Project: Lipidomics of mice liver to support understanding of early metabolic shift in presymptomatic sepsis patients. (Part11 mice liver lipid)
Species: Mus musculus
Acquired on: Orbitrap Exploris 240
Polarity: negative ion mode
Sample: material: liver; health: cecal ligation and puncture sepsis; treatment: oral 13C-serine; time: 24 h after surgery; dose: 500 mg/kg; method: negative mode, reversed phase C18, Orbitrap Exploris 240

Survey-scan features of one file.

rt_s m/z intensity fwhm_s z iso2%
626 743.139 1.0e6 9 1 58
626 880.520 4.4e5 14 - -
626 1032.471 3.9e5 18 - -
626 1026.450 3.9e5 17 1 36
627 824.497 5.6e5 16 1 -
627 865.509 3.8e5 15 - -
628 850.501 4.7e5 16 - -
628 1116.139 5.0e5 17 - -
628 1125.171 4.6e5 14 1 72
629 223.028 1.8e6 9 - -
629 387.097 8.0e5 8 1 19
629 1045.242 4.9e5 11 1 33
629 1025.252 1.1e7 9 1 89
629 313.078 2.6e6 9 1 12
629 239.060 2.1e6 9 - -
629 1093.240 4.8e5 12 - -
630 766.539 7.0e7 12 1 18
630 896.496 2.6e6 14 1 21
630 1015.223 1.1e6 11 1 -
630 1042.242 9.1e5 11 1 85
630 928.513 6.6e5 13 1 23
630 297.047 3.9e5 9 1 -
631 834.526 4.6e6 14 1 19
631 1017.222 1.3e6 11 1 53
631 864.506 6.9e5 13 - -
631 900.520 4.9e5 12 - -
631 851.511 4.3e5 14 - -
632 1124.170 5.6e5 14 - -
633 1094.241 4.3e5 12 - -
633 964.484 1.1e6 17 1 -
634 742.539 5.1e5 16 1 -
635 1095.217 1.1e6 17 1 88
637 792.554 1.8e6 11 1 18
653 219.845 5.5e5 151 - -
655 346.018 4.0e5 17 1 -
656 742.539 1.1e7 11 1 16
656 299.002 5.9e5 35 - -
656 940.484 4.9e5 11 1 17
657 810.526 1.3e6 11 1 18
657 872.496 7.9e5 11 1 17
657 878.513 3.8e5 13 1 -
657 856.607 2.5e6 12 1 17
657 493.242 9.4e5 19 - -
659 221.842 3.6e5 150 - -
660 750.544 4.7e5 11 1 16
662 774.544 5.7e5 11 1 -
687 215.868 3.6e5 3 - -
687 205.840 3.6e5 87 - -
703 844.607 4.4e5 13 1 18
707 768.554 9.3e5 12 1 16
716 750.544 6.3e5 13 1 -
716 207.837 3.6e5 27 - -
725 780.554 5.0e5 12 1 15
752 834.613 5.2e5 16 1 8
753 900.594 4.2e5 16 1 19
754 832.607 2.9e6 15 1 -
756 341.049 3.7e5 156 1 -
771 304.914 8.1e5 176 - -
787 681.512 5.5e5 5 1 13
787 752.341 3.5e5 7 1 101
788 749.499 3.7e5 5 1 -
791 202.079 2.1e6 5 1 -
791 1089.242 1.9e6 4 1 -
791 1116.264 1.3e6 4 1 85
791 1180.127 9.2e5 5 1 79
791 203.087 6.4e5 4 - -
791 926.610 5.3e5 6 1 31
791 1178.127 5.3e5 4 1 -
791 1099.271 7.2e6 4 1 95
791 1169.235 5.1e6 4 1 92
791 858.622 2.6e6 5 1 19
791 1091.241 2.5e6 4 1 56
791 239.060 2.4e6 4 - -
791 223.028 2.3e6 4 - -
791 1190.158 9.7e5 4 1 39
791 313.078 9.6e5 4 1 14
791 1167.257 8.6e5 5 1 -
791 1188.159 6.0e5 4 1 -
792 744.554 1.1e6 6 1 18
792 240.059 3.8e5 3 - -
793 965.195 1.3e6 4 1 83
793 875.145 5.0e5 4 1 66
794 1185.734 4.6e5 5 1 -
797 493.242 9.6e5 25 1 -
797 843.660 4.6e5 5 1 28
797 794.570 2.4e6 4 1 16
797 862.557 4.2e5 4 1 19
798 965.194 7.2e5 4 1 -
798 817.644 3.9e5 5 1 24
804 1025.162 1.4e6 5 1 88
804 770.570 6.2e5 5 1 15
804 1011.200 4.1e5 7 1 74
805 802.575 5.5e5 5 1 -
805 778.575 4.4e5 4 1 18
810 968.193 8.3e5 4 1 -
810 1079.188 6.9e5 5 1 93
810 1001.171 5.0e5 4 1 103
810 378.918 4.1e5 31 - -
812 951.234 1.5e6 4 1 76
812 1019.221 4.8e5 4 1 93
812 941.205 3.7e5 3 1 95
814 1109.249 8.0e5 3 1 85
815 965.195 2.0e6 4 1 88
815 875.145 7.8e5 4 1 66
816 202.079 2.3e6 5 1 -
816 203.087 7.0e5 5 - -
816 1012.202 5.2e5 3 1 45
816 1011.200 4.4e5 4 - -
816 1025.162 3.8e5 8 1 -
816 987.632 6.7e5 5 1 36
816 778.575 4.6e5 5 1 -
816 1055.619 4.2e5 5 1 53
817 857.675 1.6e7 5 1 35
817 1173.290 1.1e7 3 1 108
817 1243.257 4.7e6 4 1 104
817 239.060 3.6e6 3 - -
817 223.028 3.6e6 4 - -
817 925.662 3.1e6 5 1 38
817 1165.260 2.0e6 4 1 61
817 313.078 1.9e6 3 1 12
817 1163.261 1.5e6 4 1 -
817 993.650 1.1e6 5 1 35
817 847.645 8.5e5 5 1 71
817 1190.280 8.1e5 4 1 -
817 1273.209 6.0e5 4 1 75
817 297.047 4.9e5 3 - -
817 915.632 4.4e5 5 1 70
817 1272.208 4.4e5 5 - -
817 1061.637 4.2e5 5 1 25
817 241.057 4.1e5 3 - -
817 240.058 3.9e5 3 - -
817 1262.179 3.9e5 4 1 -
817 1199.288 3.8e5 3 1 105
818 1241.277 1.2e6 5 1 -
818 224.027 4.8e5 4 - -
818 961.617 3.6e5 5 1 49
818 831.659 9.6e6 4 1 30
818 899.647 2.1e6 5 1 24
818 967.634 6.3e5 5 1 27
818 743.139 4.1e5 3 - -
819 1115.212 5.7e5 6 1 -
819 821.631 4.8e5 5 1 52
819 815.178 4.2e5 3 - -
819 491.359 4.1e5 16 - -
819 816.179 4.1e5 3 1 39
819 1027.161 3.6e5 8 1 39
820 729.473 4.2e5 3 1 -
820 860.637 3.5e5 7 1 27
820 607.328 3.7e5 18 - -
824 733.543 4.1e5 4 1 -
826 815.178 4.4e5 4 1 66
826 1019.221 3.9e5 4 1 67
829 677.566 5.3e5 3 1 30
829 664.588 2.6e6 4 1 35
829 654.560 1.6e6 4 - -
829 655.563 1.3e6 4 - -
829 638.573 1.1e6 4 1 -
829 656.563 1.0e6 4 1 20
829 732.576 9.4e5 4 1 27
829 628.544 7.2e5 4 1 46
829 706.560 3.9e5 4 1 28
831 854.672 9.3e5 4 1 35
831 859.689 5.1e5 5 1 53
831 844.643 4.1e5 4 1 52
832 828.656 5.7e5 4 1 39
833 758.591 1.3e6 3 1 21
834 690.604 4.1e6 4 1 24
834 680.575 2.3e6 4 - -
834 681.578 1.8e6 4 1 29
834 707.594 1.5e6 4 1 26
834 703.581 9.0e5 3 1 24
835 654.560 9.4e5 4 - -
835 656.558 3.5e5 5 1 -
835 664.588 1.9e6 4 1 -
835 743.139 3.7e5 4 1 49
836 1247.309 3.5e6 3 1 -
836 1317.275 2.5e6 4 1 110
836 1239.279 1.4e6 3 1 63
836 223.028 1.1e6 3 - -
836 1237.280 9.2e5 3 1 -
836 202.079 8.4e5 5 1 -
836 313.078 8.1e5 3 1 17
836 239.060 7.3e5 3 - -
836 1264.297 7.0e5 3 1 -
836 1316.297 6.8e5 3 - -
836 1315.296 5.1e5 3 - -
836 1328.166 4.7e5 4 1 81
836 1338.195 4.7e5 3 1 54
837 845.675 1.1e6 5 1 28
837 1115.212 4.4e5 5 1 99
839 1183.268 4.2e5 3 1 98
847 678.604 9.2e5 4 1 19
847 668.575 5.3e5 4 1 44
847 695.594 3.9e5 4 1 17
853 1321.328 2.1e6 4 1 -
853 1313.298 9.8e5 3 1 65
853 223.028 8.2e5 4 - -
853 1311.299 6.1e5 4 1 -
853 1338.317 5.0e5 4 1 -
853 239.060 4.3e5 4 - -
